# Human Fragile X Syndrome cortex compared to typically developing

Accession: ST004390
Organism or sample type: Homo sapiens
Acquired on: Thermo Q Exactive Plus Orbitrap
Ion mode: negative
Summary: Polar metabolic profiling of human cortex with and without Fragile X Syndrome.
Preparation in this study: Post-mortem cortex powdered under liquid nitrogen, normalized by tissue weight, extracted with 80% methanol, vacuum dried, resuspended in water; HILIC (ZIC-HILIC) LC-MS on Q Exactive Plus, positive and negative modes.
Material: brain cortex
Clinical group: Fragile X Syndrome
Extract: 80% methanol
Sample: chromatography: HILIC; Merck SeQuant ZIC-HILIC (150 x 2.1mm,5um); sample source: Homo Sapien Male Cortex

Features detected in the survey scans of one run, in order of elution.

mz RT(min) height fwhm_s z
315.175 1.86 1.3e5 10 1
435.252 1.86 1.3e5 26 1
249.113 1.86 9.6e4 9 -
327.218 1.86 3.7e4 16 -
165.040 1.88 2.6e5 16 -
202.090 1.88 2.5e5 7 -
446.291 1.88 2.2e5 14 1
406.148 1.88 1.7e5 10 1
258.117 1.88 1.3e5 12 -
329.233 1.88 1.2e5 13 -
177.091 1.88 5.9e4 9 -
149.009 1.88 5.3e4 13 -
164.115 1.88 5.3e4 12 -
229.144 1.88 3.8e4 22 -
221.082 1.88 3.7e4 7 -
259.112 1.88 3.7e4 9 -
760.484 1.88 3.5e4 9 -
241.108 1.88 6.0e4 14 -
201.113 1.90 7.3e4 16 -
314.143 1.90 6.9e4 16 -
153.991 1.90 5.3e4 26 -
189.131 1.90 4.8e4 6 -
260.096 1.90 4.5e4 9 -
511.304 1.91 1.2e5 12 1
528.294 1.91 3.3e4 17 -
407.221 1.91 3.2e4 16 -
141.091 1.93 1.1e5 13 -
155.070 1.93 9.2e4 16 -
99.044 1.93 7.0e4 13 -
113.060 1.93 6.9e4 20 -
213.089 1.93 6.8e4 6 -
274.112 1.93 5.3e4 15 -
161.046 1.93 5.0e4 12 -
133.040 1.93 5.0e4 6 -
119.060 1.93 4.9e4 9 -
203.093 1.93 4.8e4 7 -
127.112 1.93 4.4e4 9 -
137.060 1.93 4.4e4 17 -
136.996 1.93 4.3e4 26 -
254.086 1.93 3.8e4 7 -
494.325 1.93 4.3e4 25 -
392.289 1.93 3.0e4 10 -
374.176 1.95 1.0e5 9 -
162.066 1.95 8.6e4 6 -
301.159 1.95 8.0e4 9 1
177.077 1.95 7.9e4 6 -
198.078 1.95 7.7e4 6 -
189.078 1.95 7.3e4 6 -
144.056 1.95 6.9e4 10 -
238.108 1.95 5.2e4 23 -
312.128 1.95 3.7e4 20 -
366.134 1.95 3.2e4 4 -
288.620 1.96 5.3e4 10 2
337.123 1.96 3.4e4 7 -
448.333 1.96 2.8e4 12 -
262.620 1.97 1.1e5 8 2
811.915 1.97 6.5e4 17 -
125.096 1.97 5.0e4 17 -
526.248 1.97 3.8e4 7 -
224.062 1.97 3.6e4 7 -
340.626 1.97 3.4e4 7 -
774.500 1.97 3.4e4 7 -
277.156 1.98 2.9e5 8 1
682.259 1.98 4.4e4 10 1
448.340 1.98 3.9e4 13 -
259.119 1.98 2.8e4 16 -
735.709 2.00 2.8e5 6 3
632.048 2.00 1.9e5 4 2
78.780 2.00 1.5e5 6 -
625.039 2.00 1.4e5 6 2
624.788 2.00 1.3e5 6 2
391.286 2.00 1.2e5 11 -
185.117 2.00 1.1e5 14 -
232.101 2.00 1.0e5 6 -
745.387 2.00 1.0e5 6 3
168.102 2.00 9.6e4 7 -
115.039 2.00 4.4e4 16 -
346.106 2.00 3.3e4 9 -
295.112 2.00 2.8e4 4 -
290.088 2.00 2.5e5 6 1
369.228 2.00 2.1e5 15 1
631.797 2.00 1.9e5 7 2
540.941 2.00 1.3e5 7 3
246.081 2.00 1.1e5 6 -
528.264 2.00 9.9e4 6 -
550.285 2.00 9.2e4 9 3
360.160 2.00 5.1e4 7 -
287.144 2.00 3.3e4 3 -
636.322 2.00 3.0e4 4 -
79.744 2.02 2.3e5 6 -
723.695 2.02 2.3e5 6 3
78.743 2.02 1.8e5 6 -
78.706 2.02 1.6e5 6 -
79.818 2.02 1.6e5 6 -
159.084 2.02 1.4e5 9 -
321.095 2.02 1.3e5 6 -
159.102 2.02 1.2e5 9 -
228.160 2.02 1.2e5 6 -
699.006 2.02 1.1e5 4 3
127.075 2.02 8.3e4 10 -
227.129 2.02 7.7e4 16 -
581.184 2.02 7.7e4 9 1
173.117 2.02 7.3e4 20 -
235.117 2.02 6.7e4 4 -
169.086 2.02 5.6e4 14 -
407.208 2.02 5.4e4 19 -
812.418 2.02 4.8e4 7 -
538.018 2.02 4.5e4 4 -
257.139 2.02 3.7e4 22 -
225.007 2.02 3.6e4 6 -
423.203 2.02 3.5e4 16 -
227.092 2.02 2.9e4 7 -
259.155 2.02 2.9e4 3 -
263.140 2.03 2.2e5 5 1
385.223 2.03 1.6e5 6 1
618.051 2.03 1.2e5 4 2
485.486 2.03 8.7e4 4 -
332.154 2.03 6.7e4 4 -
272.096 2.03 6.4e4 7 -
253.108 2.03 6.3e4 6 -
462.287 2.03 6.2e4 6 1
328.123 2.03 6.2e4 8 -
301.121 2.03 6.2e4 7 -
276.128 2.03 6.1e4 6 -
383.208 2.03 5.8e4 18 -
315.146 2.03 5.6e4 7 -
580.245 2.03 5.1e4 7 -
427.219 2.03 5.1e4 4 -
471.244 2.03 5.0e4 6 -
340.224 2.03 4.5e4 7 -
387.239 2.03 3.5e4 6 -
431.229 2.03 2.9e4 6 -
399.203 2.03 2.9e4 13 -
815.395 2.05 2.4e5 4 -
407.281 2.05 2.0e5 4 1
957.464 2.05 2.0e5 6 2
615.039 2.05 1.8e5 4 -
971.480 2.05 1.7e5 6 2
805.383 2.05 1.7e5 4 3
214.054 2.05 1.7e5 4 -
214.144 2.05 1.6e5 4 -
815.730 2.05 1.5e5 4 -
261.128 2.05 1.4e5 5 -
157.086 2.05 1.3e5 33 -
273.128 2.05 1.2e5 3 -
185.027 2.05 1.1e5 9 -
275.106 2.05 1.1e5 4 -
107.049 2.05 1.1e5 20 -
558.010 2.05 1.0e5 3 2
330.204 2.05 1.0e5 6 -
145.086 2.05 9.9e4 7 -
558.261 2.05 8.9e4 4 2
120.011 2.05 8.1e4 9 -
241.084 2.05 7.9e4 4 -
149.060 2.05 6.9e4 10 -
205.108 2.05 6.6e4 4 -
79.781 2.05 6.6e4 10 -
189.113 2.05 6.5e4 4 -
409.223 2.05 5.9e4 9 -
199.097 2.05 5.3e4 25 -
311.666 2.05 5.0e4 4 -
225.113 2.05 5.0e4 4 -
383.193 2.05 4.8e4 5 -
344.118 2.05 4.6e4 6 -
243.124 2.05 4.6e4 7 -
624.304 2.05 4.6e4 3 2
401.218 2.05 4.6e4 7 -
231.124 2.05 4.4e4 4 -
652.317 2.05 4.2e4 9 1
183.102 2.05 4.0e4 7 -
78.958 2.05 3.9e4 16 -
386.165 2.05 3.3e4 9 -
261.135 2.05 3.0e4 7 -
279.081 2.05 2.9e4 3 -
551.219 2.05 2.1e5 4 1
478.479 2.05 9.1e4 6 -
484.278 2.05 9.0e4 7 1
485.236 2.05 8.5e4 6 2
478.228 2.05 8.5e4 6 2
507.224 2.05 8.2e4 7 -
570.169 2.05 7.3e4 8 2
555.315 2.05 7.3e4 6 -
359.111 2.05 7.3e4 6 1
300.193 2.05 7.2e4 6 -
247.112 2.05 7.0e4 9 -
551.252 2.05 6.9e4 3 -
309.102 2.05 6.8e4 4 -
551.002 2.05 6.6e4 4 2
286.177 2.05 6.4e4 5 -
330.138 2.05 6.0e4 10 -
432.182 2.05 6.0e4 6 1
306.077 2.05 6.0e4 11 -
527.298 2.05 5.6e4 6 -
245.139 2.05 5.4e4 6 -
603.532 2.05 5.1e4 4 -
379.777 2.05 4.6e4 10 3
425.219 2.05 4.4e4 7 -
531.250 2.05 4.2e4 3 -
486.257 2.05 4.1e4 6 -
472.237 2.05 3.8e4 4 -
454.268 2.05 3.7e4 4 -
226.108 2.05 3.5e4 10 -
370.055 2.05 3.4e4 4 -
326.209 2.05 3.3e4 6 -
602.289 2.05 2.9e4 6 -
267.124 2.05 2.8e4 4 -
182.045 2.07 2.5e5 16 -
227.140 2.07 9.1e4 6 -
207.012 2.07 8.4e4 13 -
460.177 2.07 8.3e4 6 -
138.055 2.07 6.4e4 13 -
357.215 2.07 3.0e4 6 -
340.188 2.07 3.0e4 4 -
316.188 2.08 5.0e4 9 -
413.241 2.08 3.7e4 8 -
140.107 2.10 6.2e4 16 -
293.151 2.10 5.6e4 25 -
116.906 2.12 2.6e5 22 -
241.119 2.12 5.9e4 20 -
140.071 2.12 3.3e4 25 -
118.903 2.14 2.9e5 17 -
121.028 2.14 2.4e5 64 -
91.029 2.14 1.1e5 6 -
120.900 2.14 1.0e5 17 -
123.901 2.14 7.1e4 41 -
114.018 2.14 4.7e4 7 -
96.968 2.14 3.1e4 22 -
155.070 2.14 3.1e4 22 -
919.990 2.17 4.5e4 45 -
94.992 2.17 4.4e4 16 -
215.140 2.17 3.5e4 22 -
92.024 2.19 1.4e5 7 -
82.040 2.19 8.1e4 10 -
86.023 2.19 4.3e4 9 -
172.097 2.19 3.6e4 32 -
97.039 2.19 3.1e4 9 -
732.032 2.19 3.0e4 15 -
145.051 2.22 2.9e5 9 -
90.008 2.22 2.1e5 7 -
134.035 2.22 1.5e5 9 -
136.051 2.22 1.3e5 9 -
133.051 2.22 1.1e5 9 -
186.078 2.22 1.1e5 9 -
122.035 2.22 1.0e5 9 -
150.066 2.22 1.0e5 9 -
147.067 2.22 9.6e4 9 -
175.062 2.22 8.6e4 9 -
189.077 2.22 8.5e4 9 -
107.024 2.22 8.2e4 7 -
177.077 2.22 7.7e4 6 -
124.050 2.22 7.5e4 10 -
144.056 2.22 7.3e4 9 -
172.062 2.22 7.1e4 7 -
198.078 2.22 6.6e4 9 -
146.071 2.22 6.1e4 9 -
99.019 2.22 5.7e4 6 -
187.062 2.22 5.5e4 7 -
95.024 2.22 5.4e4 7 -
149.046 2.22 5.4e4 9 -
160.051 2.22 5.2e4 9 -
202.073 2.22 5.1e4 7 -
200.094 2.22 4.9e4 7 -
210.078 2.22 4.8e4 9 -
173.046 2.22 4.7e4 9 -
108.055 2.22 4.6e4 9 -
213.089 2.22 4.5e4 6 -
137.035 2.22 4.4e4 9 -
134.071 2.22 4.3e4 7 -
138.066 2.22 4.0e4 7 -
201.077 2.22 4.0e4 13 -
146.035 2.22 4.0e4 7 -
165.077 2.22 3.9e4 6 -
116.024 2.22 3.7e4 7 -
133.040 2.22 3.5e4 9 -
96.008 2.22 3.5e4 9 -
125.899 2.22 3.4e4 16 -
123.019 2.22 3.3e4 7 -
119.024 2.22 3.2e4 9 -
183.067 2.22 3.2e4 7 -
160.043 2.22 3.1e4 7 -
135.055 2.22 3.0e4 6 -
162.957 2.22 3.0e4 22 -
158.071 2.22 3.0e4 6 -
126.055 2.22 2.9e4 33 -
228.089 2.22 2.8e4 4 -
101.944 2.24 4.0e4 6 -
103.557 2.27 3.4e4 12 -
139.006 2.27 2.8e4 64 -
213.963 2.29 5.6e4 17 -
113.047 2.29 3.2e4 16 -
196.010 2.31 3.0e5 19 -
203.001 2.31 9.3e4 19 -
160.043 2.31 4.8e4 26 -
263.104 2.34 7.0e4 62 -
930.990 2.34 4.1e4 9 -
134.006 2.34 3.9e4 22 -
102.000 2.34 3.9e4 7 -
156.066 2.34 2.8e4 28 -
934.005 2.34 2.8e4 17 -
151.039 2.36 3.2e4 32 -
105.935 2.36 2.9e4 36 -
114.935 2.36 2.8e4 23 -
101.944 2.39 4.0e4 9 -
731.697 2.39 3.3e4 16 -
131.035 2.41 1.2e5 7 -
131.070 2.41 9.2e4 42 -
180.033 2.41 8.0e4 23 -
225.089 2.41 4.1e4 4 -
74.989 2.41 3.5e4 28 -
190.045 2.41 3.2e4 7 -
237.089 2.41 2.9e4 4 -
144.110 2.41 2.9e4 16 -
150.055 2.43 2.9e4 26 -
114.055 2.46 1.9e5 154 -
91.029 2.46 1.7e5 12 -
148.043 2.46 1.7e5 13 -
138.019 2.46 6.5e4 44 -
134.046 2.46 5.0e4 42 -
199.133 2.46 3.3e4 6 -
128.034 2.48 3.1e5 33 -
88.039 2.48 2.9e5 84 -
90.008 2.48 2.2e5 15 -
173.046 2.48 4.9e4 17 -
191.053 2.51 3.3e4 33 -
189.096 2.51 3.1e4 22 -
103.501 2.51 2.9e4 7 -
194.905 2.53 9.1e4 119 -
166.065 2.53 3.3e4 48 -
192.058 2.53 3.0e4 15 -
83.012 2.53 2.8e4 17 -
928.470 2.56 3.7e4 15 -
121.028 2.60 2.7e5 16 -
148.043 2.60 1.7e5 29 -
202.073 2.60 3.4e4 6 -
216.089 2.60 2.9e4 6 -
116.927 2.63 9.0e4 93 -
190.073 2.63 2.8e4 7 -
109.040 2.65 2.9e5 17 -
135.944 2.65 4.5e4 49 -
731.697 2.65 3.9e4 16 -
722.353 2.65 3.1e4 10 -
103.501 2.65 3.0e4 9 -
132.056 2.68 2.8e5 12 -
90.008 2.68 1.9e5 12 -
86.023 2.68 5.8e4 17 -
182.988 2.68 5.1e4 88 -
727.038 2.68 2.9e4 16 -
103.998 2.68 2.9e4 7 -
97.039 2.68 2.9e4 10 -
173.986 2.73 7.6e4 17 -
144.110 2.73 2.9e4 19 -
102.055 2.75 2.9e5 9 -
128.034 2.75 2.8e5 19 -
105.045 2.75 1.7e5 25 -
93.008 2.75 7.6e4 54 -
198.954 2.75 5.8e4 152 -
239.105 2.75 3.0e4 6 -
237.089 2.75 2.9e4 4 -
82.028 2.77 2.3e5 20 -
129.091 2.77 1.5e5 123 -
709.688 2.77 6.7e4 13 -
110.024 2.77 3.2e4 20 -
708.350 2.80 2.9e5 22 -
90.008 2.80 2.5e5 29 -
718.363 2.80 2.5e5 22 -
148.051 2.80 2.4e5 16 -
92.024 2.80 2.4e5 9 -
131.035 2.80 2.4e5 7 -
120.056 2.80 2.4e5 9 -
171.067 2.80 2.3e5 9 -
118.040 2.80 2.2e5 9 -
134.035 2.80 2.2e5 19 -
130.040 2.80 2.1e5 9 -
121.051 2.80 2.0e5 9 -
136.051 2.80 2.0e5 9 -
157.051 2.80 1.9e5 9 -
122.035 2.80 1.8e5 12 -
133.051 2.80 1.8e5 9 -
147.067 2.80 1.8e5 9 -
163.061 2.80 1.8e5 9 -
123.055 2.80 1.8e5 16 -
82.040 2.80 1.7e5 16 -
186.078 2.80 1.7e5 7 -
150.066 2.80 1.7e5 13 -
107.024 2.80 1.6e5 9 -
124.050 2.80 1.4e5 17 -
81.044 2.80 1.4e5 17 -
175.062 2.80 1.4e5 7 -
108.019 2.80 1.4e5 25 -
162.066 2.80 1.2e5 9 -
146.071 2.80 1.1e5 7 -
110.035 2.80 1.1e5 9 -
144.056 2.80 1.0e5 10 -
189.078 2.80 1.0e5 12 -
172.062 2.80 9.6e4 7 -
149.046 2.80 9.5e4 9 -
138.066 2.80 9.0e4 16 -
177.077 2.80 8.3e4 13 -
99.019 2.80 8.3e4 7 -
161.046 2.80 7.9e4 6 -
